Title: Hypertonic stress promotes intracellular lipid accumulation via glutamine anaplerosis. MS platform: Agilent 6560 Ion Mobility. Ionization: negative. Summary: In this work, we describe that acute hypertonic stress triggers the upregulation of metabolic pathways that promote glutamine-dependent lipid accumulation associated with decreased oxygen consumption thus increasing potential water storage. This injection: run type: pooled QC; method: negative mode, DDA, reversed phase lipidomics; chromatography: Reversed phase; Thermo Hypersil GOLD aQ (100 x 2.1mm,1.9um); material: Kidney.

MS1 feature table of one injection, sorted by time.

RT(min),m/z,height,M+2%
19.83,317.003,3.9e3,-
19.83,645.030,3.9e3,-
19.84,505.014,4.9e3,-
19.84,331.002,4.3e3,-
19.84,321.006,3.7e3,-
19.84,541.022,3.5e3,-
19.86,579.029,4.7e3,-
19.86,719.036,3.8e3,-
19.87,451.014,3.8e3,-
19.87,224.998,3.8e3,-
19.89,759.042,4.0e3,-
19.89,254.993,4.0e3,-
19.89,571.027,4.0e3,-
19.90,661.035,4.3e3,-
19.90,419.002,4.2e3,-
19.90,463.022,3.9e3,-
19.90,623.037,3.9e3,-
19.90,587.024,3.7e3,-
19.90,305.004,3.7e3,-
19.90,629.037,3.7e3,-
19.90,349.007,3.6e3,-
19.91,415.014,4.9e3,-
19.91,593.032,4.5e3,-
19.91,325.002,4.4e3,-
19.91,343.003,4.2e3,-
19.91,573.028,4.0e3,-
19.91,435.018,4.0e3,-
19.91,387.012,3.9e3,-
19.91,244.985,3.7e3,-
19.91,276.996,3.5e3,-
19.92,791.046,4.2e3,-
19.92,671.037,4.0e3,-
19.92,539.025,3.7e3,-
19.92,631.030,3.7e3,-
19.92,1432.027,3.7e3,-
19.92,767.048,3.6e3,-
19.93,421.013,4.3e3,-
19.93,727.038,4.1e3,-
19.93,723.037,3.8e3,-
19.93,489.021,3.7e3,-
19.93,375.005,3.7e3,-
19.93,707.037,3.6e3,-
19.93,563.030,3.5e3,-
19.95,331.006,5.4e3,-
19.95,459.014,3.8e3,-
19.96,345.012,4.8e3,-
19.96,431.018,4.8e3,-
19.96,417.014,4.6e3,-
19.96,391.008,4.4e3,-
19.96,353.004,4.3e3,-
19.96,399.011,4.2e3,-
19.96,509.025,3.9e3,-
19.96,669.024,3.7e3,-
19.96,559.021,3.5e3,-
19.98,351.007,5.9e3,-
19.98,331.000,5.5e3,-
19.98,519.023,4.7e3,-
19.98,357.005,4.7e3,-
19.98,731.046,3.9e3,-
19.98,603.026,3.8e3,-
19.98,869.053,3.8e3,-
19.98,829.051,3.7e3,-
19.99,465.017,5.8e3,-
19.99,415.013,4.8e3,-
19.99,301.004,4.5e3,-
19.99,511.024,4.2e3,-
19.99,387.017,4.1e3,-
19.99,741.044,3.8e3,-
19.99,557.022,3.7e3,-
20.01,725.042,4.8e3,-
20.01,403.009,4.0e3,-
20.01,679.036,3.6e3,-
20.02,721.042,4.2e3,-
20.02,435.011,4.2e3,-
20.02,501.019,4.1e3,-
20.02,483.009,4.1e3,-
20.02,377.006,3.6e3,-
20.02,263.010,3.5e3,-
20.03,323.010,6.2e3,-
20.03,485.016,4.2e3,-
20.03,623.029,4.0e3,-
20.04,609.030,4.2e3,-
20.04,389.008,4.2e3,-
20.04,563.025,4.0e3,-
20.04,559.027,3.7e3,-
20.04,739.046,3.5e3,-
20.05,441.017,4.3e3,-
20.05,242.992,4.3e3,-
20.05,757.045,3.9e3,-
20.05,245.001,3.8e3,-
20.05,909.053,3.6e3,-
20.06,333.013,4.7e3,-
20.06,469.022,4.7e3,-
20.06,994.937,4.5e3,-
20.06,413.014,4.2e3,-
20.06,735.044,4.1e3,-
20.06,635.029,3.6e3,-
20.08,355.014,6.0e3,-
20.08,226.996,5.1e3,-
20.08,421.010,3.9e3,-
20.08,297.001,3.9e3,-
20.08,743.041,3.7e3,-
20.08,777.049,3.5e3,-
20.09,289.006,4.6e3,-
20.09,523.019,4.3e3,-
20.09,707.034,3.9e3,-
20.09,587.028,3.9e3,-
20.09,296.996,3.7e3,-
20.11,257.003,4.7e3,-
20.11,301.006,4.6e3,-
20.11,467.015,4.4e3,-
20.11,669.035,3.9e3,-
20.12,581.022,4.1e3,-
20.12,381.009,3.9e3,-
20.12,813.050,3.8e3,-
20.12,627.032,3.7e3,-
20.12,361.010,3.7e3,-
20.12,473.019,3.6e3,-
20.12,315.005,3.6e3,-
20.12,371.004,3.5e3,-
20.13,451.017,4.6e3,-
20.13,298.994,4.2e3,-
20.13,483.016,4.1e3,-
20.13,695.038,4.0e3,-
20.13,645.032,4.0e3,-
20.13,683.036,3.9e3,-
20.13,617.031,3.9e3,-
20.13,799.044,3.8e3,-
20.13,218.988,3.6e3,-
20.13,553.028,3.6e3,-
20.13,985.062,3.5e3,-
20.13,865.048,3.5e3,-
20.15,547.019,4.5e3,-
20.15,495.013,4.1e3,-
20.15,559.025,3.8e3,-
20.15,901.057,3.6e3,-
20.15,641.037,3.6e3,-
20.15,262.993,3.5e3,-
20.16,281.000,4.8e3,-
20.16,273.015,4.0e3,-
20.16,349.003,3.9e3,-
20.16,331.006,3.9e3,-
20.16,803.046,3.7e3,-
20.17,433.015,5.1e3,-
20.17,463.021,3.9e3,-
20.17,435.014,3.8e3,-
20.17,375.005,3.6e3,-
20.18,299.000,4.6e3,-
20.18,427.017,4.6e3,-
20.18,407.011,4.2e3,-
20.18,403.014,3.9e3,-
20.18,839.051,3.8e3,-
20.18,367.012,3.5e3,-
20.20,324.999,4.5e3,-
20.20,353.009,4.4e3,-
20.20,515.017,4.2e3,-
20.20,689.038,4.2e3,-
20.20,491.020,3.8e3,-
20.20,773.046,3.6e3,-
20.20,439.015,3.6e3,-
20.21,569.025,4.4e3,-
20.21,441.006,4.3e3,-
20.21,619.030,4.3e3,-
20.21,567.026,3.9e3,-
20.23,301.002,4.5e3,-
20.23,607.032,3.9e3,-
20.23,639.032,3.9e3,-
20.23,397.014,3.8e3,-
20.23,557.029,3.6e3,-
20.23,425.011,3.6e3,-
20.24,413.009,5.7e3,-
20.24,527.023,4.7e3,-
20.24,411.009,4.1e3,-
20.24,365.008,3.9e3,-
20.24,457.017,3.9e3,-
20.24,835.049,3.8e3,-
20.25,429.016,4.3e3,-
20.25,349.010,3.6e3,-
20.25,655.031,3.5e3,-
20.27,847.051,4.2e3,-
20.27,585.028,3.9e3,-
20.27,539.029,3.9e3,-
20.27,541.025,3.7e3,-
20.29,475.018,3.8e3,-
20.30,339.006,5.4e3,-
20.30,421.011,4.1e3,-
20.30,723.041,3.8e3,-
20.30,885.055,3.7e3,-
20.30,819.046,3.6e3,-
20.30,867.054,3.5e3,-
20.31,276.995,5.1e3,-
20.31,615.037,4.4e3,-
20.31,331.002,4.2e3,-
20.31,775.044,4.2e3,-
20.31,715.038,4.1e3,-
20.31,533.023,4.1e3,-
20.31,463.016,4.1e3,-
20.31,555.026,4.0e3,-
20.31,493.024,4.0e3,-
20.31,647.034,3.9e3,-
